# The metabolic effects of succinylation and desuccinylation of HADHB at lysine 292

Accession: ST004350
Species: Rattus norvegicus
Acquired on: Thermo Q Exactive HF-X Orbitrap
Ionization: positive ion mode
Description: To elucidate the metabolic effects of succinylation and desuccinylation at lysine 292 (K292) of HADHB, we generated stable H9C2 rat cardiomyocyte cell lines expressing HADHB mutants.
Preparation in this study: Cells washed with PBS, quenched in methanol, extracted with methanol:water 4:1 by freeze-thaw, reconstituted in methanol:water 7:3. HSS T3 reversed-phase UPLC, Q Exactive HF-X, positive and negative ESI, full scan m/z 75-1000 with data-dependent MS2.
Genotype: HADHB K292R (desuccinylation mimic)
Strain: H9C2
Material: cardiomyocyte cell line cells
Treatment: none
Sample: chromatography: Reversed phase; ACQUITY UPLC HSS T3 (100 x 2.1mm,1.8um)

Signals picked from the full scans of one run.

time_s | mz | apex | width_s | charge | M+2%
148 | 274.0918 | 6.2e5 | 23 | - | -
148 | 106.0657 | 6.2e5 | 11 | - | -
149 | 80.0500 | 9.2e6 | 4 | - | -
149 | 571.3025 | 3.2e6 | 4 | - | -
149 | 175.0341 | 2.7e6 | 10 | - | -
149 | 231.1209 | 2.6e6 | 7 | - | -
149 | 442.1467 | 1.9e6 | 5 | - | -
149 | 590.5145 | 1.2e6 | 7 | - | -
149 | 209.1386 | 1.2e6 | 7 | - | -
149 | 215.1265 | 7.6e5 | 15 | - | -
149 | 91.5052 | 7.4e5 | 22 | - | -
149 | 307.6977 | 6.6e5 | 4 | - | -
149 | 264.1806 | 6.4e5 | 8 | - | -
149 | 295.0944 | 2.1e6 | 5 | - | -
149 | 681.8617 | 1.5e6 | 5 | 2 | -
149 | 135.1018 | 9.4e5 | 7 | - | -
149 | 260.1524 | 8.5e5 | 4 | - | -
149 | 275.1600 | 8.2e5 | 6 | - | -
149 | 164.9301 | 6.9e5 | 22 | - | -
149 | 538.1629 | 6.2e5 | 9 | - | -
149 | 252.9970 | 6.0e5 | 24 | - | -
150 | 288.1635 | 2.8e6 | 6 | 2 | -
150 | 419.3162 | 8.9e5 | 106 | - | -
150 | 313.1647 | 7.4e5 | 3 | - | -
150 | 80.9485 | 7.3e5 | 26 | - | -
150 | 369.3519 | 7.3e5 | 23 | - | -
150 | 144.0239 | 7.0e5 | 25 | - | -
150 | 192.0511 | 6.6e5 | 8 | - | -
151 | 682.1101 | 1.3e6 | 8 | - | -
151 | 217.1544 | 1.3e6 | 5 | - | -
151 | 428.0637 | 8.9e5 | 10 | - | -
151 | 236.9570 | 8.0e5 | 28 | - | -
151 | 202.9698 | 7.9e5 | 20 | - | -
151 | 248.0951 | 7.7e5 | 4 | - | -
151 | 684.1981 | 6.8e5 | 10 | - | -
152 | 291.1456 | 1.5e6 | 5 | - | -
152 | 245.1865 | 1.1e6 | 4 | - | -
152 | 368.8655 | 8.7e5 | 3 | 3 | -
152 | 255.0901 | 8.4e5 | 6 | - | -
152 | 155.0705 | 7.6e5 | 28 | - | -
152 | 593.1572 | 6.8e5 | 26 | - | -
152 | 215.1638 | 6.5e5 | 8 | - | -
152 | 199.0954 | 6.2e5 | 20 | - | -
152 | 167.9988 | 6.2e5 | 9 | - | -
152 | 143.0339 | 2.2e6 | 33 | - | -
152 | 365.2095 | 1.3e6 | 5 | - | -
152 | 659.3357 | 1.0e6 | 5 | 2 | -
152 | 338.2176 | 9.5e5 | 5 | 3 | -
152 | 97.0403 | 6.7e5 | 25 | - | -
152 | 375.0179 | 6.6e5 | 8 | - | -
152 | 495.2205 | 6.5e5 | 3 | - | -
153 | 299.6998 | 2.7e6 | 6 | - | -
153 | 237.1231 | 8.9e5 | 5 | - | -
153 | 295.1292 | 8.3e5 | 5 | - | -
153 | 174.9539 | 6.6e5 | 20 | - | -
154 | 407.2283 | 1.3e6 | 5 | - | -
154 | 348.9907 | 7.0e5 | 9 | - | -
154 | 83.0666 | 6.9e5 | 10 | - | -
155 | 354.2094 | 1.2e6 | 9 | - | -
155 | 348.0703 | 1.0e6 | 20 | - | -
155 | 786.1559 | 7.8e5 | 7 | - | -
155 | 101.0966 | 7.0e5 | 14 | - | -
155 | 314.7054 | 2.7e6 | 5 | 2 | -
155 | 518.6101 | 2.1e6 | 5 | 3 | -
156 | 226.1189 | 9.5e5 | 5 | - | -
156 | 498.6166 | 7.7e5 | 8 | - | -
156 | 537.1658 | 7.0e5 | 16 | - | -
156 | 187.1441 | 6.7e5 | 5 | - | -
157 | 373.9648 | 3.5e6 | 4 | 2 | -
157 | 201.1097 | 1.5e6 | 10 | - | -
157 | 504.2821 | 9.2e5 | 5 | - | -
157 | 206.9918 | 9.0e5 | 129 | - | -
157 | 466.2648 | 6.6e5 | 6 | - | -
157 | 212.1498 | 6.6e5 | 4 | - | -
157 | 206.1182 | 6.5e5 | 6 | - | -
157 | 549.9665 | 6.4e5 | 9 | - | -
157 | 368.0954 | 6.0e5 | 5 | - | -
158 | 237.1295 | 2.0e6 | 6 | - | -
158 | 362.2233 | 1.2e6 | 4 | - | -
158 | 431.1998 | 7.4e5 | 5 | - | -
158 | 238.0275 | 6.6e5 | 22 | - | -
158 | 180.1021 | 7.9e6 | 5 | 1 | -
158 | 321.1311 | 4.2e6 | 5 | - | -
158 | 120.0812 | 3.6e6 | 12 | - | -
158 | 215.0892 | 1.4e6 | 8 | - | -
158 | 488.2687 | 1.3e6 | 4 | - | -
158 | 487.7653 | 1.3e6 | 7 | - | -
158 | 267.0431 | 9.4e5 | 9 | - | -
158 | 510.0509 | 6.9e5 | 5 | - | -
158 | 156.1385 | 6.2e5 | 3 | - | -
159 | 305.6578 | 2.4e6 | 5 | - | -
159 | 584.7956 | 1.3e6 | 4 | 2 | -
159 | 405.9481 | 9.4e5 | 4 | - | -
159 | 98.0969 | 6.9e5 | 10 | - | -
160 | 201.1477 | 1.0e6 | 4 | - | -
160 | 319.2105 | 9.4e5 | 8 | - | -
160 | 409.2298 | 7.9e5 | 4 | - | -
160 | 431.4504 | 7.7e5 | 5 | - | -
160 | 83.0551 | 7.1e5 | 7 | - | -
160 | 120.0258 | 6.8e5 | 15 | - | -
161 | 213.1430 | 1.7e6 | 7 | - | -
161 | 268.8253 | 1.6e6 | 4 | - | -
161 | 760.3888 | 1.1e6 | 5 | - | -
161 | 400.1238 | 8.8e5 | 10 | - | -
161 | 277.1431 | 8.1e5 | 4 | - | -
161 | 141.0913 | 4.1e6 | 7 | - | -
161 | 181.0839 | 3.2e6 | 6 | - | -
161 | 246.1704 | 2.7e6 | 9 | - | -
161 | 153.1390 | 1.9e6 | 6 | - | -
161 | 436.1452 | 1.4e6 | 13 | - | -
161 | 761.0652 | 1.0e6 | 3 | - | -
161 | 573.2781 | 9.3e5 | 4 | 2 | -
161 | 568.8248 | 8.2e5 | 4 | - | -
161 | 153.9932 | 7.6e5 | 26 | - | -
161 | 579.3002 | 7.2e5 | 4 | - | -
161 | 119.0355 | 6.6e5 | 4 | - | -
161 | 346.1976 | 6.5e5 | 4 | - | -
161 | 314.0919 | 6.4e5 | 3 | - | -
161 | 295.1845 | 5.9e5 | 13 | - | -
162 | 712.3590 | 1.8e6 | 8 | - | -
162 | 285.2042 | 1.3e6 | 5 | - | -
162 | 209.1387 | 1.2e6 | 6 | - | -
162 | 250.9449 | 9.9e5 | 12 | - | -
162 | 464.2501 | 7.1e5 | 5 | - | -
162 | 96.9224 | 6.9e5 | 24 | - | -
163 | 297.0842 | 5.7e6 | 5 | - | -
163 | 469.7419 | 2.9e6 | 5 | 2 | -
163 | 712.2167 | 1.7e6 | 10 | - | -
163 | 508.2933 | 8.6e5 | 3 | 3 | -
163 | 259.1124 | 7.8e5 | 17 | - | -
163 | 94.5463 | 7.4e5 | 19 | - | -
163 | 206.1468 | 6.2e5 | 13 | - | -
164 | 469.9937 | 4.2e6 | 4 | - | -
164 | 376.1936 | 2.4e6 | 4 | - | -
164 | 245.0997 | 2.1e6 | 5 | - | -
164 | 375.9948 | 1.9e6 | 4 | - | -
164 | 318.2017 | 8.4e5 | 4 | - | -
164 | 221.1223 | 2.7e6 | 5 | - | -
164 | 623.4421 | 2.4e6 | 10 | - | -
164 | 623.5677 | 2.3e6 | 5 | - | -
164 | 223.1179 | 1.3e6 | 6 | - | -
164 | 333.6686 | 1.1e6 | 3 | - | -
164 | 148.1063 | 1.1e6 | 5 | - | -
164 | 132.5314 | 6.7e5 | 21 | - | -
164 | 386.0498 | 6.5e5 | 4 | - | -
164 | 137.0961 | 5.9e5 | 8 | - | -
165 | 623.1916 | 2.5e6 | 10 | 2 | -
165 | 427.2574 | 2.3e6 | 14 | - | -
165 | 568.3357 | 2.0e6 | 14 | 3 | -
165 | 302.2077 | 1.4e6 | 10 | - | -
165 | 227.1444 | 1.0e6 | 5 | - | -
165 | 325.6703 | 9.5e5 | 4 | - | -
165 | 81.0535 | 8.7e5 | 29 | - | -
166 | 342.0071 | 4.5e6 | 10 | - | -
166 | 574.4956 | 2.7e6 | 4 | - | -
166 | 623.3214 | 2.6e6 | 3 | - | -
166 | 574.6941 | 2.5e6 | 4 | - | -
166 | 574.2929 | 2.2e6 | 4 | - | -
166 | 342.2079 | 1.9e6 | 7 | - | -
166 | 574.8946 | 1.8e6 | 5 | - | -
166 | 327.1764 | 1.6e6 | 6 | - | -
166 | 517.2735 | 1.4e6 | 5 | - | -
166 | 773.3356 | 1.4e6 | 5 | - | -
166 | 617.4430 | 1.1e6 | 8 | - | -
166 | 275.1465 | 1.0e6 | 5 | - | -
166 | 479.2487 | 9.9e5 | 3 | - | -
166 | 217.1801 | 9.5e5 | 69 | - | -
166 | 330.0090 | 8.3e5 | 28 | - | -
166 | 135.1019 | 7.6e5 | 5 | - | -
166 | 253.1650 | 7.3e5 | 6 | - | -
167 | 478.9130 | 2.3e6 | 5 | - | -
167 | 478.7448 | 1.7e6 | 5 | 3 | -
167 | 712.5056 | 1.5e6 | 10 | - | -
167 | 517.0207 | 1.4e6 | 7 | - | -
167 | 712.0715 | 1.1e6 | 9 | - | -
167 | 689.3565 | 9.6e5 | 4 | - | -
167 | 238.1595 | 9.3e5 | 7 | - | -
167 | 126.0332 | 9.3e5 | 20 | - | -
167 | 279.1865 | 8.9e5 | 7 | - | -
167 | 219.1745 | 7.5e5 | 32 | - | -
167 | 552.2859 | 9.0e6 | 11 | 3 | -
167 | 641.5727 | 1.6e6 | 7 | - | -
167 | 424.1219 | 1.0e6 | 11 | - | -
167 | 641.8260 | 8.7e5 | 5 | - | -
167 | 437.2417 | 8.0e5 | 4 | - | -
167 | 174.1128 | 7.3e5 | 14 | - | -
167 | 215.1264 | 7.0e5 | 7 | - | -
167 | 158.0969 | 6.2e5 | 8 | - | -
168 | 129.1024 | 7.5e6 | 8 | - | -
168 | 828.5945 | 4.9e6 | 14 | - | -
168 | 707.7875 | 1.3e6 | 11 | - | -
168 | 703.3625 | 1.3e6 | 11 | - | -
168 | 703.6520 | 1.1e6 | 4 | - | -
168 | 155.3259 | 8.0e5 | 13 | - | -
168 | 181.1222 | 7.3e5 | 5 | - | -
168 | 78.9146 | 6.3e5 | 8 | - | -
169 | 827.9184 | 9.5e6 | 10 | 2 | -
169 | 552.1751 | 4.8e6 | 7 | - | -
169 | 619.3173 | 4.4e6 | 5 | - | -
169 | 431.7103 | 3.3e6 | 5 | 2 | -
169 | 615.6923 | 2.5e6 | 10 | - | -
169 | 612.1877 | 2.4e6 | 6 | - | -
169 | 993.4997 | 2.0e6 | 11 | - | -
169 | 615.5688 | 1.8e6 | 7 | - | -
169 | 707.5051 | 1.7e6 | 8 | - | -
169 | 78.8801 | 1.6e6 | 10 | - | -
169 | 614.1864 | 1.5e6 | 4 | - | -
169 | 156.1019 | 1.5e6 | 8 | - | -
169 | 78.8959 | 1.4e6 | 12 | - | -
169 | 78.8641 | 1.2e6 | 11 | - | -
169 | 369.1899 | 1.1e6 | 4 | - | -
169 | 550.6177 | 1.0e6 | 8 | - | -
169 | 155.3568 | 8.0e5 | 8 | - | -
169 | 78.9279 | 6.4e5 | 8 | - | -
169 | 402.8958 | 6.4e5 | 3 | - | -
170 | 695.0726 | 4.0e6 | 8 | - | -
170 | 827.7542 | 3.5e6 | 12 | - | -
170 | 618.9397 | 2.9e6 | 8 | 2 | -
170 | 695.3559 | 2.1e6 | 5 | - | -
170 | 512.9638 | 2.0e6 | 6 | 3 | -
170 | 641.7039 | 1.1e6 | 7 | - | -
170 | 254.1155 | 1.1e6 | 5 | - | -
170 | 703.7924 | 1.1e6 | 5 | - | -
170 | 155.2948 | 7.3e5 | 8 | - | -
170 | 104.0306 | 7.0e5 | 26 | - | -
170 | 78.8668 | 6.7e5 | 10 | - | -
170 | 403.3608 | 6.3e5 | 24 | - | -
170 | 365.1561 | 5.3e6 | 6 | 1 | -
170 | 320.7233 | 5.2e6 | 5 | - | -
170 | 552.8424 | 4.2e6 | 10 | - | -
170 | 619.0643 | 4.0e6 | 5 | 2 | -
170 | 695.2146 | 3.0e6 | 11 | - | -
170 | 302.4726 | 1.7e6 | 4 | - | -
170 | 619.6974 | 1.7e6 | 5 | - | -
170 | 993.9028 | 1.2e6 | 16 | - | -
170 | 248.1811 | 1.1e6 | 5 | - | -
170 | 613.8189 | 1.1e6 | 8 | - | -
170 | 78.9119 | 1.1e6 | 13 | - | -
171 | 89.5074 | 7.2e6 | 160 | - | -
171 | 710.7888 | 3.6e6 | 8 | - | -
171 | 620.9411 | 3.4e6 | 28 | - | -
171 | 552.9520 | 1.8e6 | 9 | - | -
171 | 710.9418 | 1.4e6 | 10 | - | -
171 | 220.1180 | 1.2e6 | 13 | - | -
171 | 703.5018 | 1.0e6 | 11 | - | -
171 | 155.3882 | 7.8e5 | 9 | - | -
171 | 238.0275 | 6.9e5 | 40 | - | -
171 | 155.3012 | 6.3e5 | 7 | - | -
171 | 155.3639 | 6.2e5 | 8 | - | -
171 | 149.0162 | 6.2e5 | 17 | - | -
172 | 710.6472 | 7.7e6 | 10 | - | -
172 | 694.7858 | 2.3e6 | 7 | - | -
172 | 615.8147 | 1.6e6 | 10 | - | -
172 | 707.6465 | 1.4e6 | 11 | - | -
172 | 553.0670 | 1.3e6 | 7 | - | -
172 | 619.6889 | 9.5e5 | 6 | - | -
172 | 177.4797 | 7.3e5 | 7 | - | -
172 | 208.9910 | 6.0e5 | 5 | - | -
173 | 297.1590 | 4.1e6 | 5 | 2 | -
173 | 140.0736 | 3.6e6 | 4 | - | -
173 | 425.7348 | 3.2e6 | 5 | - | -
173 | 336.2250 | 3.1e6 | 4 | 2 | -
173 | 425.4826 | 2.9e6 | 5 | 2 | -
173 | 245.1862 | 2.6e6 | 5 | - | -
173 | 623.3177 | 2.4e6 | 4 | - | -
173 | 201.1100 | 1.2e6 | 7 | - | -
173 | 417.4934 | 1.1e6 | 3 | - | -
173 | 247.0747 | 1.1e6 | 7 | - | -
173 | 179.1279 | 1.1e6 | 6 | - | -
173 | 377.4694 | 1.1e6 | 3 | - | -
173 | 96.0450 | 1.0e6 | 97 | - | -
173 | 78.8988 | 7.6e5 | 9 | - | -
173 | 85.0652 | 7.4e5 | 72 | - | -
173 | 163.1245 | 6.4e5 | 33 | - | -
173 | 383.8884 | 6.4e6 | 6 | 3 | -
173 | 406.1632 | 6.3e6 | 12 | 1 | -
173 | 538.7799 | 4.5e6 | 5 | 2 | -
173 | 110.5224 | 4.0e6 | 190 | - | -
173 | 312.1641 | 3.8e6 | 4 | 2 | -
173 | 387.7300 | 3.0e6 | 7 | - | -
173 | 144.9824 | 2.2e6 | 237 | - | -
173 | 777.7407 | 2.1e6 | 6 | 3 | -
173 | 828.9277 | 2.1e6 | 8 | - | -
173 | 180.0657 | 1.8e6 | 8 | - | -
173 | 442.0776 | 1.6e6 | 5 | - | -
173 | 138.0662 | 1.3e6 | 6 | - | -
173 | 431.8274 | 1.2e6 | 5 | - | -
173 | 190.0895 | 1.2e6 | 6 | - | -
173 | 566.9724 | 1.0e6 | 5 | - | -
173 | 393.4745 | 9.3e5 | 6 | - | -
173 | 765.3979 | 9.1e5 | 4 | - | -
173 | 78.8828 | 8.2e5 | 11 | - | -
173 | 187.0648 | 7.7e5 | 60 | - | -
173 | 100.0399 | 7.6e5 | 94 | - | -
173 | 155.3331 | 7.2e5 | 8 | - | -
173 | 197.0792 | 7.1e5 | 6 | - | -
174 | 431.6278 | 4.5e6 | 5 | - | -
174 | 538.5316 | 4.2e6 | 5 | 2 | -
174 | 387.4786 | 3.0e6 | 8 | 2 | -
174 | 109.0227 | 3.0e6 | 222 | - | -
174 | 900.9423 | 2.4e6 | 4 | - | -
174 | 611.1829 | 1.1e6 | 114 | - | -
174 | 225.1102 | 7.5e5 | 22 | - | -
174 | 144.0807 | 7.0e5 | 11 | - | -
175 | 80.0500 | 9.8e6 | 29 | - | -
175 | 84.0812 | 8.3e6 | 78 | - | -
175 | 431.4259 | 6.3e6 | 6 | - | -
175 | 754.1580 | 3.8e6 | 7 | 2 | -
175 | 354.1456 | 1.8e6 | 6 | - | -
175 | 550.9508 | 1.3e6 | 5 | - | -
175 | 624.3268 | 1.2e6 | 5 | - | -
175 | 125.0600 | 1.0e6 | 24 | - | -
175 | 238.1596 | 9.2e5 | 6 | - | -
175 | 593.1572 | 7.9e5 | 4 | - | -
175 | 328.0114 | 7.2e5 | 38 | - | -
175 | 89.0088 | 7.2e5 | 7 | - | -
176 | 753.9030 | 3.2e6 | 7 | 2 | -
176 | 415.2671 | 1.9e6 | 6 | - | -
176 | 183.1018 | 1.8e6 | 14 | - | -
176 | 138.0915 | 1.7e6 | 7 | - | -
176 | 223.1539 | 1.4e6 | 7 | - | -
176 | 106.0503 | 8.6e5 | 72 | - | -
176 | 96.9224 | 7.6e5 | 72 | - | -
176 | 129.0662 | 6.7e5 | 71 | - | -
176 | 165.9831 | 6.3e5 | 5 | - | -
176 | 253.9509 | 6.1e5 | 17 | - | -
176 | 379.2242 | 4.5e6 | 5 | 2 | -
176 | 420.9938 | 3.5e6 | 6 | - | -
176 | 245.1370 | 2.8e6 | 8 | - | -
176 | 179.0684 | 9.2e5 | 3 | - | -
176 | 714.0758 | 8.7e5 | 11 | - | -
176 | 470.2974 | 8.4e5 | 5 | - | -
176 | 261.1309 | 7.3e5 | 6 | - | -
177 | 421.2440 | 3.3e6 | 6 | - | -
178 | 931.1477 | 1.6e6 | 5 | 3 | -
178 | 285.1575 | 1.6e6 | 5 | - | -
178 | 560.9913 | 1.2e6 | 5 | 3 | -
178 | 268.9984 | 1.1e6 | 8 | - | -
178 | 612.3198 | 1.0e6 | 6 | - | -
178 | 389.8753 | 9.1e5 | 5 | - | -
178 | 105.0339 | 8.3e5 | 8 | - | -
178 | 259.1147 | 7.9e5 | 6 | - | -
178 | 144.0238 | 6.0e5 | 18 | - | -
179 | 617.8219 | 6.4e6 | 10 | - | -
179 | 262.1114 | 3.6e6 | 6 | - | -
179 | 618.5717 | 1.4e6 | 14 | - | -
179 | 705.7915 | 1.4e6 | 11 | - | -
179 | 206.0404 | 9.2e5 | 102 | - | -
179 | 338.3419 | 8.8e5 | 70 | - | -
179 | 406.7475 | 8.3e5 | 4 | - | -
179 | 596.0600 | 7.9e5 | 5 | - | -
179 | 369.3526 | 6.5e5 | 34 | - | -
179 | 421.4946 | 1.3e6 | 7 | - | -
179 | 549.8422 | 1.2e6 | 8 | - | -
179 | 647.0155 | 9.2e5 | 5 | 3 | -
180 | 549.5097 | 4.4e6 | 12 | - | -
180 | 144.1749 | 3.4e6 | 7 | - | -
180 | 404.5846 | 2.5e6 | 5 | 3 | -
180 | 618.4488 | 2.1e6 | 11 | - | -
180 | 606.3697 | 1.7e6 | 4 | - | -
180 | 306.9126 | 8.8e5 | 5 | - | -
180 | 398.2235 | 8.0e5 | 6 | - | -
180 | 147.0763 | 6.8e5 | 23 | - | -
180 | 330.0091 | 6.5e5 | 14 | - | -
180 | 453.2588 | 6.2e5 | 4 | - | -
181 | 618.0772 | 6.7e6 | 14 | - | -
181 | 706.2247 | 3.5e6 | 14 | - | -
181 | 706.0838 | 3.4e6 | 10 | - | -
181 | 705.9429 | 3.2e6 | 14 | - | -
181 | 706.3656 | 2.0e6 | 12 | - | -
181 | 113.0965 | 1.6e6 | 9 | - | -
181 | 757.9074 | 1.4e6 | 5 | - | -
181 | 706.5149 | 1.3e6 | 7 | - | -
181 | 754.4131 | 9.7e5 | 8 | - | -
181 | 138.0549 | 8.5e5 | 42 | - | -
181 | 284.1704 | 6.8e5 | 3 | - | -
181 | 180.0446 | 6.3e5 | 10 | - | -
182 | 409.1843 | 5.3e6 | 7 | 1 | -
182 | 549.2890 | 3.8e6 | 11 | 3 | -
182 | 355.6922 | 3.7e6 | 8 | 2 | -
182 | 355.9443 | 2.6e6 | 8 | - | -
182 | 617.6995 | 2.5e6 | 16 | - | -
182 | 292.2123 | 1.9e6 | 5 | - | -
182 | 757.6592 | 1.4e6 | 8 | 2 | -
182 | 638.7997 | 9.2e5 | 5 | - | -
182 | 366.8933 | 8.9e5 | 5 | 3 | -
182 | 289.1260 | 7.7e5 | 4 | - | -
182 | 222.1123 | 7.7e5 | 66 | - | -
182 | 256.2640 | 6.9e5 | 35 | - | -
182 | 823.7641 | 8.1e5 | 7 | - | -
182 | 638.3234 | 7.5e5 | 4 | - | -
182 | 224.0922 | 6.2e5 | 15 | - | -
183 | 617.9463 | 7.2e6 | 12 | - | -
183 | 549.3991 | 5.8e6 | 11 | - | -
183 | 618.3247 | 4.1e6 | 11 | - | -
183 | 549.1782 | 1.9e6 | 8 | - | -
183 | 473.9228 | 1.8e6 | 5 | 3 | -
183 | 493.7049 | 1.6e6 | 5 | 2 | -
183 | 542.0370 | 1.6e6 | 7 | 2 | -
183 | 213.1101 | 1.0e6 | 16 | - | -
